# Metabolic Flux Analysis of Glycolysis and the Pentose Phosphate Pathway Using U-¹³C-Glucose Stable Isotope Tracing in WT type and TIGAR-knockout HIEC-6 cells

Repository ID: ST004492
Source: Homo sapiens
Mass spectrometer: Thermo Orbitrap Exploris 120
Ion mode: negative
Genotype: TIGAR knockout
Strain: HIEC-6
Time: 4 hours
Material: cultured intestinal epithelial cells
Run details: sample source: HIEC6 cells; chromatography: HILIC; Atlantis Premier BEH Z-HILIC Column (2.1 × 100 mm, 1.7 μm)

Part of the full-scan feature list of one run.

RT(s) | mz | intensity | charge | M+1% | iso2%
230 | 194.9058 | 1.7e6 | - | - | -
230 | 191.9838 | 6.7e5 | - | - | -
231 | 165.8373 | 2.9e5 | - | - | -
231 | 116.9725 | 5.7e5 | - | - | -
231 | 168.9894 | 4.2e5 | - | - | -
232 | 136.8917 | 8.0e5 | - | - | -
232 | 130.0874 | 4.1e5 | - | - | -
232 | 114.9341 | 2.1e5 | - | - | -
232 | 118.9695 | 2.0e5 | - | - | -
232 | 195.9058 | 3.1e5 | 1 | 12 | -
233 | 92.9280 | 1.8e5 | - | - | -
233 | 236.9713 | 1.7e6 | - | - | -
233 | 92.0345 | 5.8e5 | - | - | -
233 | 173.0567 | 3.3e5 | - | - | -
233 | 311.0240 | 8.2e5 | 1 | 11 | 38
233 | 135.8948 | 6.7e5 | - | - | -
233 | 242.0435 | 2.9e5 | - | - | -
234 | 327.1310 | 1.3e6 | 1 | 15 | -
234 | 338.0431 | 7.5e5 | - | - | -
234 | 297.0471 | 4.1e5 | - | - | -
234 | 190.9860 | 3.1e5 | - | - | -
234 | 452.0069 | 2.6e5 | - | - | -
234 | 256.0940 | 1.9e5 | - | - | -
234 | 478.1793 | 1.9e5 | - | - | -
234 | 641.0905 | 1.8e5 | - | - | -
234 | 565.2297 | 1.5e6 | 1 | 23 | -
234 | 611.1227 | 1.9e5 | - | - | -
234 | 168.8363 | 3.9e5 | - | - | -
234 | 595.1490 | 3.3e5 | - | - | -
234 | 451.0092 | 2.3e5 | - | - | -
234 | 335.0685 | 1.5e6 | 1 | 13 | -
234 | 499.1678 | 1.4e6 | - | - | -
234 | 477.1759 | 1.1e6 | - | - | -
234 | 173.0567 | 5.6e5 | - | - | -
234 | 516.1459 | 3.1e5 | - | - | -
234 | 190.8593 | 2.7e5 | - | - | -
234 | 120.0316 | 2.1e5 | - | - | -
234 | 192.9814 | 1.9e5 | - | - | -
234 | 790.2031 | 1.8e5 | - | - | -
235 | 368.9629 | 1.1e6 | - | - | -
235 | 331.9827 | 7.6e5 | - | - | -
235 | 353.0322 | 6.5e5 | - | - | -
235 | 485.2028 | 5.5e5 | - | - | -
235 | 532.1073 | 4.4e5 | - | - | -
235 | 757.2527 | 3.2e5 | - | - | -
235 | 774.2297 | 2.9e5 | - | - | -
235 | 531.1098 | 2.1e5 | - | - | -
235 | 143.9156 | 1.9e5 | - | - | -
235 | 871.2030 | 1.8e5 | - | - | -
235 | 775.2009 | 1.7e5 | - | - | -
235 | 569.0657 | 1.7e5 | - | - | -
235 | 447.1758 | 1.4e6 | 1 | 13 | -
235 | 238.0884 | 1.2e6 | - | - | -
235 | 165.0508 | 7.0e5 | - | - | -
235 | 108.0294 | 6.2e5 | - | - | -
235 | 79.9573 | 5.5e5 | - | - | -
235 | 309.0024 | 3.1e5 | - | - | -
235 | 567.0866 | 2.8e5 | - | - | -
235 | 1033.3067 | 2.4e5 | 1 | 38 | -
235 | 572.0770 | 2.1e5 | - | - | -
235 | 775.2235 | 2.1e5 | - | - | -
235 | 444.1659 | 1.8e5 | - | - | -
235 | 85.4682 | 1.8e5 | - | - | -
235 | 238.0912 | 1.2e6 | - | - | -
235 | 201.0710 | 7.8e5 | - | - | -
235 | 354.0300 | 7.3e5 | 1 | 18 | -
235 | 79.9565 | 6.3e5 | - | - | -
235 | 85.5790 | 3.3e5 | - | - | -
235 | 206.0670 | 3.2e5 | - | - | -
235 | 650.0437 | 2.4e5 | - | - | -
235 | 112.9225 | 2.4e5 | - | - | -
235 | 203.0740 | 2.0e5 | - | - | -
235 | 236.8447 | 1.9e5 | - | - | -
235 | 595.1033 | 1.8e5 | - | - | -
235 | 134.0370 | 1.8e5 | - | - | -
236 | 203.0866 | 1.5e6 | - | - | -
236 | 130.0874 | 5.8e5 | - | - | -
236 | 789.2006 | 5.2e5 | - | - | -
236 | 338.0168 | 4.8e5 | 1 | 30 | -
236 | 235.9789 | 3.2e5 | - | - | -
236 | 1011.3248 | 2.9e5 | 1 | 45 | -
236 | 335.0224 | 2.8e5 | - | - | -
236 | 156.9446 | 2.0e5 | - | - | -
236 | 237.3386 | 1.7e5 | - | - | -
236 | 742.1929 | 1.7e5 | - | - | -
236 | 1027.2985 | 1.7e5 | - | - | -
236 | 141.0169 | 1.4e6 | - | - | -
236 | 773.2265 | 7.6e5 | - | - | -
236 | 216.8538 | 5.1e5 | - | - | -
236 | 159.9392 | 4.6e5 | - | - | -
236 | 392.9819 | 3.7e5 | - | - | -
236 | 355.0276 | 2.8e5 | - | - | -
236 | 114.9493 | 5.3e5 | - | - | -
236 | 330.9892 | 1.9e5 | - | - | -
236 | 255.2330 | 6.5e5 | - | - | -
236 | 620.2340 | 4.2e5 | - | - | -
236 | 144.8664 | 3.3e5 | - | - | -
236 | 500.1712 | 2.9e5 | - | - | -
236 | 320.0979 | 2.8e5 | - | - | -
236 | 146.8634 | 2.6e5 | - | - | -
236 | 436.0330 | 2.0e5 | - | - | -
236 | 364.9644 | 1.9e5 | - | - | -
237 | 192.8563 | 2.0e5 | - | - | -
237 | 191.9838 | 7.2e5 | - | - | -
237 | 170.8332 | 5.7e5 | - | - | -
237 | 132.9002 | 4.1e5 | - | - | -
237 | 295.0501 | 1.2e6 | 1 | 11 | 35
237 | 167.8344 | 9.8e5 | - | - | -
237 | 338.0430 | 4.9e5 | 1 | 11 | 14
237 | 172.8301 | 3.4e5 | - | - | -
237 | 168.9893 | 5.5e5 | - | - | -
237 | 99.9258 | 3.7e5 | - | - | -
238 | 130.0874 | 4.1e5 | - | - | -
238 | 304.9790 | 1.9e5 | - | - | -
238 | 135.8948 | 1.0e6 | - | - | -
238 | 128.0353 | 6.8e5 | - | - | -
238 | 132.9002 | 4.5e5 | - | - | -
238 | 114.9341 | 3.3e5 | - | - | -
238 | 137.8919 | 3.2e5 | - | - | -
238 | 162.8425 | 1.9e5 | - | - | -
239 | 255.0648 | 1.9e5 | - | - | -
239 | 192.9114 | 1.9e5 | - | - | -
239 | 235.9794 | 2.1e5 | - | - | -
239 | 163.8403 | 1.1e6 | - | - | -
239 | 164.8396 | 1.7e5 | - | - | -
240 | 92.9280 | 3.1e5 | - | - | -
240 | 217.0030 | 6.5e5 | - | - | -
240 | 210.9313 | 2.2e5 | - | - | -
240 | 189.8818 | 1.9e5 | - | - | -
240 | 211.9292 | 4.9e5 | - | - | -
240 | 132.9002 | 3.8e5 | - | - | -
240 | 187.8847 | 2.8e5 | - | - | -
240 | 94.9251 | 2.0e5 | - | - | -
241 | 201.0255 | 9.1e5 | - | - | -
241 | 98.9491 | 3.4e5 | - | - | -
241 | 117.9287 | 1.1e6 | - | - | -
241 | 114.9341 | 5.2e5 | - | - | -
241 | 99.9258 | 2.6e5 | - | - | -
242 | 160.9355 | 7.0e5 | - | - | -
242 | 168.9894 | 4.5e5 | - | - | -
242 | 154.9474 | 3.1e5 | - | - | -
242 | 190.9860 | 2.7e5 | - | - | -
242 | 139.0434 | 2.7e5 | - | - | -
242 | 208.9850 | 2.5e5 | - | - | -
242 | 146.9660 | 2.5e5 | - | - | -
242 | 167.0211 | 2.4e5 | - | - | -
242 | 135.0299 | 2.0e5 | - | - | -
242 | 172.9579 | 1.9e5 | - | - | -
242 | 319.0946 | 1.1e6 | - | - | -
242 | 92.0345 | 4.5e5 | - | - | -
242 | 649.0092 | 1.3e6 | - | - | -
242 | 567.0064 | 1.0e6 | - | - | -
242 | 316.9788 | 7.2e5 | - | - | -
242 | 562.9880 | 6.6e5 | - | - | -
242 | 403.0001 | 3.1e5 | - | - | -
243 | 563.9859 | 1.3e6 | - | - | -
243 | 398.9820 | 7.3e5 | - | - | -
243 | 485.0032 | 4.9e5 | - | - | -
243 | 528.9845 | 1.3e6 | - | - | -
243 | 288.0135 | 1.1e6 | - | - | -
243 | 126.0032 | 5.8e5 | - | - | -
243 | 118.9695 | 1.4e6 | - | - | -
243 | 469.0505 | 1.2e6 | - | - | -
243 | 645.9889 | 9.8e5 | - | - | -
243 | 446.9817 | 9.4e5 | - | - | -
243 | 223.0281 | 9.1e5 | - | - | -
243 | 944.0366 | 6.8e5 | - | - | -
243 | 447.0348 | 6.2e5 | - | - | -
243 | 96.7568 | 6.0e5 | - | - | -
243 | 862.0343 | 1.7e6 | - | - | -
243 | 364.9787 | 1.6e6 | - | - | -
243 | 527.9910 | 1.0e6 | - | - | -
243 | 774.9947 | 8.2e5 | - | - | -
243 | 644.9911 | 8.0e5 | - | - | -
243 | 200.9726 | 5.4e5 | - | - | -
243 | 783.0252 | 5.2e5 | - | - | -
244 | 772.9970 | 1.8e6 | - | - | -
244 | 617.0284 | 7.5e5 | - | - | -
244 | 97.7837 | 4.2e5 | - | - | -
244 | 662.0617 | 1.7e6 | - | - | -
244 | 498.0556 | 1.7e6 | - | - | -
244 | 282.9757 | 1.6e6 | - | - | -
244 | 455.0136 | 1.1e6 | - | - | -
244 | 610.9878 | 1.0e6 | - | - | -
244 | 826.0676 | 1.0e6 | - | - | -
244 | 76.2561 | 7.6e5 | - | - | -
244 | 634.0563 | 7.4e5 | - | - | -
244 | 96.7571 | 6.6e5 | - | - | -
244 | 137.7590 | 6.1e5 | - | - | -
244 | 607.1601 | 1.0e6 | - | - | -
244 | 252.0466 | 9.4e5 | - | - | -
244 | 937.0027 | 7.9e5 | - | - | -
244 | 334.0497 | 1.6e6 | - | - | -
244 | 482.9869 | 8.9e5 | - | - | -
245 | 537.0166 | 1.4e6 | - | - | -
245 | 127.0013 | 1.3e6 | - | - | -
245 | 619.0194 | 1.2e6 | - | - | -
245 | 908.0705 | 7.8e5 | - | - | -
245 | 1044.0534 | 1.8e6 | - | - | -
245 | 446.9816 | 9.3e5 | - | - | -
245 | 977.4362 | 6.6e5 | - | - | -
245 | 99.0063 | 3.9e5 | - | - | -
246 | 106.7838 | 1.2e6 | - | - | -
246 | 701.0224 | 9.5e5 | - | - | -
246 | 117.2580 | 5.6e5 | - | - | -
246 | 973.0276 | 1.5e6 | - | - | -
246 | 291.0074 | 1.4e6 | - | - | -
246 | 554.0401 | 1.7e6 | - | - | -
246 | 142.0230 | 7.3e5 | - | - | -
246 | 920.5473 | 1.3e6 | - | - | -
246 | 854.9995 | 8.6e5 | - | - | -
246 | 88.6722 | 7.4e5 | - | - | -
247 | 800.0494 | 1.1e6 | - | - | -
247 | 387.0474 | 9.4e5 | - | - | -
247 | 882.0521 | 7.6e5 | - | - | -
247 | 158.2599 | 6.2e5 | - | - | -
247 | 1020.0835 | 8.9e5 | - | - | -
247 | 633.0697 | 1.2e6 | - | - | -
247 | 234.9895 | 5.5e5 | - | - | -
247 | 482.9850 | 4.6e5 | - | - | -
247 | 79.5607 | 1.7e6 | - | - | -
247 | 938.0812 | 1.4e6 | - | - | -
248 | 480.0007 | 8.9e5 | - | - | -
248 | 119.0543 | 1.4e6 | - | - | -
248 | 446.9815 | 9.1e5 | - | - | -
248 | 388.0211 | 7.1e5 | - | - | -
248 | 921.0480 | 6.6e5 | - | - | -
249 | 373.0105 | 1.2e6 | - | - | -
249 | 1014.5306 | 1.2e6 | - | - | -
249 | 345.0155 | 1.1e6 | - | - | -
249 | 387.0425 | 1.6e6 | - | - | -
249 | 469.0510 | 1.2e6 | - | - | -
249 | 469.0010 | 5.9e5 | - | - | -
250 | 973.5287 | 8.3e5 | - | - | -
250 | 715.0063 | 7.2e5 | - | - | -
250 | 305.0139 | 1.3e6 | - | - | -
250 | 74.0247 | 1.8e6 | - | - | -
250 | 82.0035 | 4.6e5 | - | - | -
250 | 305.0118 | 1.6e6 | - | - | -
250 | 740.0029 | 9.9e5 | - | - | -
250 | 714.9980 | 9.8e5 | - | - | -
250 | 1043.5516 | 9.7e5 | - | - | -
250 | 223.0128 | 8.5e5 | - | - | -
250 | 76.2561 | 5.7e5 | - | - | -
251 | 387.0093 | 1.4e6 | - | - | -
251 | 891.0248 | 1.3e6 | - | - | -
251 | 469.0073 | 1.0e6 | - | - | -
251 | 850.0236 | 6.2e5 | - | - | -
251 | 986.0113 | 9.2e5 | - | - | -
251 | 410.9872 | 1.2e6 | - | - | -
251 | 492.9904 | 9.7e5 | - | - | -
251 | 388.0211 | 5.2e5 | - | - | -
251 | 611.0726 | 4.6e5 | - | - | -
252 | 607.1650 | 6.2e5 | - | - | -
252 | 96.7570 | 4.5e5 | - | - | -
252 | 470.0438 | 3.9e5 | - | - | -
252 | 305.0348 | 1.5e6 | - | - | -
252 | 551.0602 | 1.3e6 | - | - | -
252 | 932.0270 | 1.2e6 | - | - | -
252 | 469.0498 | 1.1e6 | - | - | -
252 | 283.0285 | 5.6e5 | - | - | -
252 | 944.5079 | 5.0e5 | - | - | -
252 | 209.0043 | 3.2e5 | - | - | -
252 | 427.0187 | 7.4e5 | - | - | -
252 | 562.9880 | 6.9e5 | - | - | -
252 | 446.9817 | 5.7e5 | - | - | -
252 | 591.0246 | 5.7e5 | - | - | -
252 | 305.0383 | 5.5e5 | - | - | -
252 | 575.9968 | 4.3e5 | - | - | -
252 | 854.9998 | 3.9e5 | - | - | -
253 | 263.0125 | 4.5e5 | - | - | -
253 | 114.9493 | 3.0e5 | - | - | -
253 | 1043.5519 | 4.0e5 | - | - | -
253 | 944.0068 | 1.0e6 | - | - | -
253 | 610.9877 | 5.0e5 | - | - | -
253 | 328.9845 | 4.6e5 | - | - | -
254 | 727.9921 | 8.9e5 | - | - | -
254 | 447.0348 | 6.5e5 | - | - | -
254 | 223.0126 | 6.5e5 | - | - | -
254 | 764.0366 | 1.3e6 | 1 | 22 | -
254 | 731.0122 | 8.7e5 | - | - | -
254 | 846.0394 | 6.1e5 | - | - | -
254 | 249.0526 | 4.1e5 | - | - | -
254 | 518.0277 | 1.8e6 | - | - | -
254 | 354.0216 | 1.4e6 | - | - | -
254 | 682.0337 | 1.3e6 | 1 | 31 | -
254 | 272.0186 | 8.1e5 | - | - | -
254 | 141.0347 | 3.4e5 | - | - | -
254 | 318.9744 | 3.1e5 | - | - | -
254 | 318.9800 | 2.9e5 | - | - | -
254 | 509.0216 | 1.2e6 | - | - | -
254 | 822.0058 | 9.7e5 | 1 | 33 | -
254 | 1026.0096 | 7.2e5 | - | - | -
254 | 644.9910 | 6.1e5 | - | - | -
254 | 932.5275 | 4.9e5 | - | - | -
254 | 821.5043 | 3.1e5 | - | - | -
255 | 141.0134 | 1.6e6 | - | - | -
255 | 305.0128 | 7.5e5 | - | - | -
255 | 551.0097 | 5.1e5 | - | - | -
255 | 973.5287 | 4.2e5 | - | - | -
255 | 403.0000 | 2.7e5 | - | - | -
256 | 862.5048 | 4.8e5 | - | - | -
256 | 1037.9899 | 2.9e5 | - | - | -
256 | 480.9850 | 1.8e6 | - | - | -
256 | 563.9859 | 1.3e6 | - | - | -
256 | 482.9868 | 8.4e5 | - | - | -
256 | 955.9874 | 6.1e5 | - | - | -
256 | 305.0346 | 5.4e5 | - | - | -
256 | 813.0155 | 4.9e5 | - | - | -
256 | 726.9942 | 4.7e5 | - | - | -
256 | 485.0032 | 4.1e5 | - | - | -
256 | 809.9957 | 4.1e5 | - | - | -
256 | 914.9864 | 4.1e5 | - | - | -
256 | 400.9840 | 2.6e5 | - | - | -
256 | 610.9881 | 2.6e5 | - | - | -
256 | 448.0369 | 1.9e5 | - | - | -
256 | 74.0247 | 8.0e5 | - | - | -
256 | 168.9894 | 5.2e5 | - | - | -
256 | 387.0426 | 4.2e5 | - | - | -
256 | 792.4835 | 3.1e5 | - | - | -
256 | 317.9767 | 1.8e6 | - | - | -
256 | 120.0316 | 2.9e5 | - | - | -
256 | 751.4816 | 1.9e5 | - | - | -
256 | 715.0788 | 1.7e5 | - | - | -
257 | 645.9889 | 8.1e5 | 1 | 34 | -
257 | 1008.9694 | 4.8e5 | - | - | -
257 | 780.0010 | 4.2e5 | 2 | 51 | -
257 | 400.9769 | 3.8e5 | - | - | -
257 | 750.9555 | 1.9e5 | - | - | -
257 | 915.4879 | 1.7e5 | - | - | -
257 | 778.9920 | 2.6e5 | - | - | -
257 | 564.9862 | 2.3e5 | - | - | -
257 | 728.9921 | 2.2e5 | - | - | -
257 | 874.9873 | 2.0e5 | - | - | -
257 | 996.9900 | 3.1e5 | - | - | -
257 | 607.1562 | 1.8e5 | - | - | -
257 | 967.9684 | 2.5e5 | - | - | -
257 | 854.9996 | 1.9e5 | - | - | -
257 | 299.0061 | 1.8e5 | - | - | -
257 | 320.9970 | 1.7e5 | - | - | -
258 | 803.9623 | 3.0e5 | - | - | -
258 | 979.9488 | 1.8e5 | - | - | -
258 | 191.9838 | 6.3e5 | - | - | -
258 | 316.9788 | 6.1e5 | - | - | -
258 | 926.9667 | 5.5e5 | - | - | -
258 | 750.9801 | 3.5e5 | - | - | -
258 | 218.9583 | 3.1e5 | - | - | -
258 | 956.4884 | 2.7e5 | - | - | -
258 | 754.9737 | 1.9e5 | - | - | -
258 | 741.0046 | 1.7e5 | - | - | -
258 | 74.0247 | 6.9e5 | - | - | -
258 | 832.9828 | 6.7e5 | - | - | -
258 | 423.1120 | 6.5e5 | - | - | -
258 | 791.9819 | 5.6e5 | - | - | -
258 | 873.9842 | 4.8e5 | - | - | -
258 | 130.0874 | 3.4e5 | - | - | -
258 | 885.9658 | 3.0e5 | 2 | 80 | -
258 | 927.4683 | 1.9e5 | - | - | -
259 | 762.9607 | 2.2e5 | - | - | -
259 | 772.9970 | 2.1e5 | - | - | -
259 | 505.1150 | 1.7e5 | - | - | -
259 | 398.9819 | 1.0e6 | - | - | -
259 | 342.1123 | 2.9e5 | - | - | -
259 | 783.0257 | 2.4e5 | - | - | -
259 | 880.4634 | 1.7e5 | - | - | -
259 | 209.0043 | 2.5e5 | - | - | -
259 | 814.0187 | 1.9e5 | - | - | -
259 | 469.0074 | 1.8e5 | - | - | -
259 | 236.9712 | 1.8e6 | - | - | -
259 | 201.0255 | 1.1e6 | - | - | -
259 | 874.4864 | 3.3e5 | - | - | -
259 | 238.9688 | 2.8e5 | - | - | -
259 | 820.0633 | 2.7e5 | - | - | -
259 | 751.9534 | 2.3e5 | 1 | 51 | -
259 | 977.0211 | 2.2e5 | - | - | -
259 | 732.0158 | 2.1e5 | - | - | -
260 | 656.0570 | 3.6e5 | - | - | -
260 | 860.9951 | 1.7e5 | - | - | -
260 | 738.0600 | 2.9e5 | - | - | -
260 | 845.4654 | 1.7e5 | - | - | -
260 | 236.9769 | 4.7e5 | - | - | -
260 | 915.9601 | 2.3e5 | 1 | 49 | -
260 | 669.9505 | 1.8e5 | - | - | -
261 | 844.9638 | 3.8e5 | - | - | -
261 | 833.9570 | 2.2e5 | - | - | -
261 | 328.0449 | 2.1e5 | - | - | -
261 | 574.0539 | 4.3e5 | - | - | -
261 | 343.1245 | 2.0e5 | - | - | -
262 | 119.0170 | 8.7e5 | - | - | -
262 | 191.9838 | 7.1e5 | - | - | -
262 | 492.0510 | 4.7e5 | - | - | -
262 | 410.0478 | 3.6e5 | - | - | -
262 | 195.0614 | 1.7e5 | - | - | -
262 | 223.0280 | 5.8e5 | - | - | -
262 | 305.0788 | 4.3e5 | - | - | -
262 | 100.0404 | 2.1e5 | - | - | -
262 | 116.9285 | 1.5e6 | - | - | -
262 | 190.9859 | 2.7e5 | - | - | -
262 | 335.1477 | 2.5e5 | - | - | -
262 | 143.9914 | 3.2e5 | - | - | -
